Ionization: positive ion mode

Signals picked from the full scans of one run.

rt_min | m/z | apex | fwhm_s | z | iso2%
17.09 | 736.548 | 2.2e1 | 4 | 1 | -
17.09 | 681.485 | 2.2e1 | 4 | - | -
17.09 | 766.537 | 1.9e1 | 4 | - | -
17.09 | 679.706 | 1.9e1 | 5 | - | -
17.09 | 535.511 | 1.8e1 | 5 | - | -
17.10 | 595.602 | 3.9e1 | 5 | - | -
17.10 | 686.664 | 3.4e1 | 6 | - | -
17.10 | 1104.766 | 3.0e1 | 5 | - | -
17.10 | 603.570 | 2.2e1 | 5 | - | -
17.10 | 682.637 | 2.0e1 | 11 | - | -
17.10 | 573.521 | 1.7e1 | 2 | - | -
17.10 | 527.544 | 1.6e1 | 3 | - | -
17.10 | 513.532 | 1.5e1 | 7 | - | -
17.10 | 495.474 | 1.2e1 | 6 | - | -
17.10 | 149.937 | 1.1e1 | 4 | - | -
17.11 | 1103.744 | 4.6e1 | 4 | - | -
17.11 | 621.621 | 4.4e1 | 19 | - | -
17.11 | 443.323 | 4.2e1 | 6 | - | -
17.11 | 664.686 | 3.6e1 | 5 | - | -
17.11 | 579.569 | 3.5e1 | 17 | - | -
17.11 | 680.500 | 3.3e1 | 3 | - | -
17.11 | 520.483 | 2.7e1 | 9 | - | -
17.11 | 680.702 | 2.4e1 | 6 | - | -
17.11 | 533.485 | 1.7e1 | 6 | - | -
17.11 | 530.847 | 1.7e1 | 3 | - | -
17.11 | 753.424 | 1.6e1 | 5 | - | -
17.11 | 620.431 | 8.1e0 | 4 | - | -
17.12 | 747.533 | 4.5e1 | 3 | - | -
17.12 | 563.541 | 3.4e1 | 5 | - | -
17.12 | 611.637 | 3.2e1 | 15 | - | -
17.12 | 625.646 | 2.6e1 | 4 | - | -
17.12 | 665.485 | 2.6e1 | 5 | - | -
17.12 | 802.802 | 1.2e1 | 4 | - | -
17.12 | 429.319 | 1.2e1 | 3 | - | -
17.12 | 548.524 | 4.3e1 | 16 | - | -
17.12 | 588.549 | 3.7e1 | 8 | - | -
17.12 | 661.643 | 3.7e1 | 6 | - | -
17.12 | 510.505 | 3.4e1 | 11 | - | -
17.12 | 508.937 | 1.7e1 | 3 | - | -
17.12 | 685.658 | 1.5e1 | 4 | - | -
17.13 | 678.699 | 3.8e1 | 7 | - | -
17.13 | 639.676 | 2.1e1 | 5 | - | -
17.13 | 326.888 | 1.7e1 | 4 | - | -
17.13 | 102.095 | 1.7e1 | 5 | - | -
17.13 | 831.594 | 1.1e1 | 4 | - | -
17.13 | 733.760 | 1.1e1 | 6 | - | -
17.14 | 593.582 | 4.2e1 | 9 | - | -
17.14 | 676.671 | 4.0e1 | 6 | - | -
17.14 | 469.928 | 3.9e1 | 11 | - | -
17.14 | 647.638 | 3.7e1 | 8 | - | -
17.14 | 642.610 | 3.5e1 | 4 | - | -
17.14 | 750.801 | 1.4e1 | 3 | - | -
17.14 | 715.717 | 1.3e1 | 4 | - | -
17.15 | 686.672 | 4.3e1 | 7 | - | -
17.15 | 574.537 | 3.8e1 | 7 | 1 | -
17.15 | 512.518 | 3.6e1 | 13 | - | -
17.15 | 534.509 | 3.6e1 | 8 | - | -
17.15 | 553.551 | 2.5e1 | 3 | - | -
17.15 | 691.704 | 2.2e1 | 12 | - | -
17.15 | 518.467 | 2.0e1 | 7 | - | -
17.15 | 494.478 | 1.9e1 | 4 | - | -
17.16 | 560.519 | 4.1e1 | 5 | - | -
17.16 | 581.587 | 3.7e1 | 11 | - | -
17.16 | 685.209 | 3.6e1 | 5 | 1 | -
17.16 | 605.593 | 3.1e1 | 6 | - | -
17.16 | 520.492 | 2.9e1 | 7 | - | -
17.16 | 663.661 | 2.7e1 | 4 | - | -
17.16 | 498.908 | 2.6e1 | 7 | - | -
17.16 | 689.178 | 2.2e1 | 6 | - | -
17.16 | 492.455 | 1.9e1 | 4 | - | -
17.16 | 613.655 | 1.1e1 | 8 | - | -
17.17 | 509.492 | 1.9e1 | 3 | - | -
17.17 | 699.237 | 1.9e1 | 6 | - | -
17.17 | 530.468 | 1.8e1 | 9 | - | -
17.17 | 504.461 | 1.6e1 | 4 | - | -
17.17 | 576.928 | 1.3e1 | 10 | - | -
17.17 | 880.810 | 9.0e0 | 4 | - | -
17.17 | 540.549 | 4.8e1 | 15 | 1 | -
17.17 | 859.623 | 4.2e1 | 4 | - | -
17.17 | 487.367 | 3.8e1 | 7 | - | -
17.17 | 577.557 | 3.2e1 | 4 | - | -
17.17 | 698.221 | 2.8e1 | 4 | - | -
17.17 | 508.493 | 2.7e1 | 5 | - | -
17.17 | 860.613 | 2.2e1 | 5 | - | -
17.17 | 537.912 | 2.1e1 | 3 | - | -
17.17 | 331.207 | 1.2e1 | 9 | - | -
17.17 | 149.026 | 1.0e1 | 3 | - | -
17.18 | 443.331 | 4.8e1 | 12 | - | -
17.18 | 630.594 | 4.6e1 | 6 | - | -
17.18 | 566.890 | 2.8e1 | 5 | - | -
17.18 | 598.625 | 2.7e1 | 5 | - | -
17.18 | 679.714 | 2.2e1 | 6 | - | -
17.18 | 383.275 | 1.8e1 | 6 | - | -
17.18 | 822.568 | 1.7e1 | 2 | - | -
17.18 | 259.150 | 1.5e1 | 12 | - | -
17.19 | 652.668 | 4.2e1 | 4 | - | -
17.19 | 522.507 | 3.6e1 | 10 | - | -
17.19 | 561.524 | 3.1e1 | 14 | - | -
17.19 | 535.498 | 2.2e1 | 12 | - | -
17.19 | 498.502 | 2.2e1 | 7 | - | -
17.20 | 362.932 | 4.5e1 | 13 | - | -
17.20 | 510.500 | 3.6e1 | 8 | - | -
17.20 | 182.193 | 3.0e1 | 31 | - | -
17.20 | 558.511 | 2.3e1 | 5 | - | -
17.20 | 484.485 | 1.6e1 | 5 | - | -
17.20 | 444.345 | 1.4e1 | 6 | - | -
17.21 | 574.544 | 4.6e1 | 6 | - | -
17.21 | 399.317 | 4.3e1 | 7 | - | -
17.21 | 607.611 | 4.1e1 | 4 | - | -
17.21 | 688.673 | 3.9e1 | 10 | - | -
17.21 | 583.603 | 3.6e1 | 11 | - | -
17.21 | 678.689 | 3.4e1 | 5 | - | -
17.21 | 563.528 | 3.2e1 | 6 | - | -
17.21 | 401.942 | 3.1e1 | 8 | - | -
17.21 | 631.612 | 2.3e1 | 4 | - | -
17.21 | 659.641 | 2.0e1 | 4 | - | -
17.21 | 359.246 | 1.3e1 | 3 | - | -
17.21 | 741.896 | 1.2e1 | 5 | - | -
17.22 | 638.666 | 4.7e1 | 9 | 1 | -
17.22 | 413.270 | 4.5e1 | 4 | - | -
17.22 | 588.553 | 4.3e1 | 8 | - | -
17.22 | 560.529 | 3.8e1 | 7 | - | -
17.22 | 591.571 | 3.4e1 | 10 | - | -
17.22 | 611.638 | 3.3e1 | 3 | - | -
17.22 | 680.703 | 3.2e1 | 5 | - | -
17.22 | 537.512 | 3.0e1 | 5 | - | -
17.22 | 619.612 | 2.5e1 | 4 | - | -
17.22 | 730.727 | 2.3e1 | 5 | - | -
17.22 | 339.354 | 2.2e1 | 5 | - | -
17.22 | 542.572 | 2.2e1 | 5 | - | -
17.22 | 533.483 | 2.1e1 | 4 | - | -
17.22 | 557.495 | 1.6e1 | 7 | - | -
17.22 | 507.490 | 1.5e1 | 3 | - | -
17.22 | 124.089 | 1.4e1 | 7 | - | -
17.22 | 637.831 | 1.4e1 | 5 | - | -
17.22 | 977.774 | 1.4e1 | 5 | - | -
17.22 | 568.457 | 1.2e1 | 6 | - | -
17.22 | 576.934 | 1.1e1 | 4 | - | -
17.23 | 605.583 | 3.7e1 | 11 | - | -
17.23 | 677.683 | 2.4e1 | 4 | - | -
17.23 | 734.788 | 2.2e1 | 5 | - | -
17.23 | 547.513 | 2.0e1 | 5 | - | -
17.23 | 601.554 | 2.0e1 | 10 | - | -
17.23 | 518.476 | 1.9e1 | 9 | - | -
17.23 | 707.517 | 1.8e1 | 5 | - | -
17.23 | 650.665 | 4.8e1 | 3 | - | -
17.23 | 663.671 | 3.5e1 | 13 | - | -
17.23 | 146.981 | 2.5e1 | 3 | - | -
17.23 | 326.883 | 1.8e1 | 6 | - | -
17.23 | 494.484 | 1.8e1 | 3 | - | -
17.24 | 664.676 | 4.7e1 | 7 | - | -
17.24 | 595.608 | 4.6e1 | 9 | - | -
17.24 | 672.645 | 3.9e1 | 23 | - | -
17.24 | 553.566 | 3.4e1 | 8 | - | -
17.24 | 589.557 | 3.2e1 | 12 | - | -
17.24 | 471.338 | 2.7e1 | 5 | - | -
17.24 | 542.465 | 1.8e1 | 7 | - | -
17.24 | 773.819 | 1.6e1 | 3 | - | -
17.25 | 623.452 | 3.7e1 | 5 | - | -
17.25 | 539.539 | 3.0e1 | 18 | - | -
17.25 | 527.537 | 1.8e1 | 5 | - | -
17.25 | 526.433 | 1.5e1 | 4 | - | -
17.26 | 304.976 | 3.7e1 | 11 | - | -
17.26 | 652.684 | 3.4e1 | 3 | - | -
17.26 | 591.562 | 3.2e1 | 7 | - | -
17.26 | 704.704 | 2.3e1 | 5 | - | -
17.26 | 186.151 | 1.9e1 | 6 | - | -
17.26 | 587.523 | 1.9e1 | 4 | - | -
17.27 | 524.519 | 4.2e1 | 9 | - | -
17.27 | 593.590 | 4.0e1 | 14 | - | -
17.27 | 581.592 | 3.7e1 | 6 | - | -
17.27 | 215.129 | 2.9e1 | 8 | - | -
17.27 | 498.905 | 2.9e1 | 5 | - | -
17.27 | 600.552 | 2.8e1 | 5 | - | -
17.27 | 565.549 | 2.3e1 | 2 | - | -
17.27 | 547.489 | 2.2e1 | 3 | - | -
17.27 | 770.844 | 2.0e1 | 4 | - | -
17.27 | 514.531 | 1.7e1 | 5 | - | -
17.27 | 488.367 | 1.2e1 | 3 | - | -
17.28 | 658.630 | 4.6e1 | 17 | - | -
17.28 | 678.701 | 3.1e1 | 5 | - | -
17.28 | 508.489 | 2.7e1 | 6 | - | -
17.28 | 573.526 | 1.7e1 | 6 | - | -
17.28 | 485.359 | 1.5e1 | 4 | - | -
17.28 | 443.339 | 4.3e1 | 4 | - | -
17.28 | 612.642 | 3.1e1 | 8 | - | -
17.28 | 586.543 | 2.9e1 | 5 | - | -
17.28 | 686.657 | 2.9e1 | 6 | - | -
17.28 | 496.474 | 2.5e1 | 5 | - | -
17.28 | 537.523 | 2.3e1 | 4 | - | -
17.28 | 532.494 | 1.9e1 | 8 | - | -
17.28 | 466.444 | 1.8e1 | 4 | - | -
17.28 | 720.730 | 1.8e1 | 5 | - | -
17.28 | 530.852 | 1.7e1 | 3 | - | -
17.28 | 490.448 | 1.4e1 | 4 | - | -
17.28 | 507.465 | 1.3e1 | 4 | - | -
17.29 | 413.271 | 3.8e1 | 4 | 1 | -
17.29 | 508.944 | 2.2e1 | 3 | - | -
17.29 | 556.577 | 1.7e1 | 6 | - | -
17.29 | 741.879 | 1.7e1 | 6 | - | -
